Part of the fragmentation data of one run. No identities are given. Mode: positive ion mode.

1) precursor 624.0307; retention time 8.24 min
622.029	100
540.004	14
477.989	6
558.016	5
393.969	4

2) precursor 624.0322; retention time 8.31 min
622.030	100
540.005	14
477.988	6
413.974	5
393.968	4

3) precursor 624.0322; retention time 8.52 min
622.028	100
540.004	15
477.989	7
558.015	5
393.969	5
475.992	4
455.986	4

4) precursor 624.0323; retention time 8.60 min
622.029	100
540.004	14
558.016	6
477.988	6
475.991	4

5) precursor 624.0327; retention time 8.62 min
622.029	100
540.004	13
477.986	5
558.015	5

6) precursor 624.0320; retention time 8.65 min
622.029	100
540.005	12
477.989	5
475.994	4

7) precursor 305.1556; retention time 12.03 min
305.154	100
212.234	8
303.141	5

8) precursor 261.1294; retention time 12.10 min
261.129	100
220.166	4

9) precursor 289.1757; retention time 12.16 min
165.112	100
124.085	85
166.096	59
148.086	31
189.111	24
190.094	11
231.122	10
125.068	9
125.089	9
207.124	8

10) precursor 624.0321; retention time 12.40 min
622.028	100
540.004	13
477.987	5
558.014	4
393.970	4

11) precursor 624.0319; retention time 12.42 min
622.029	100
540.005	13
477.987	6

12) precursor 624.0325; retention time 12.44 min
622.029	100
540.004	13
558.014	4

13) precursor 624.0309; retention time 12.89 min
622.029	100
540.004	14
477.986	7
558.014	5

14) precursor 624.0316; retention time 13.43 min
622.029	100
540.005	13
477.987	5
558.015	5

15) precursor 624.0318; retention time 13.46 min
622.029	100
540.004	14
477.987	6
475.992	4
558.015	4

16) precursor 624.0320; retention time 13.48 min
622.029	100
540.004	15
477.988	7
558.014	6

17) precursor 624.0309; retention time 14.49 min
622.029	100
540.004	13
558.015	5
477.987	4

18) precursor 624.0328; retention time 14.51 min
622.029	100
540.004	15
477.986	6
558.015	5
455.984	4

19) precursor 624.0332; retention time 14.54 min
622.029	100
540.004	14
558.015	5
477.987	4

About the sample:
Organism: Solanum lycopersicum
MS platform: maXis
Method: maXis QTOF, C18, positive mode
Material: petiole
Title: 3D Nightshade MaXis
Keywords: Plant, Metabolomics, Untargeted Metabolomics, Nightshade
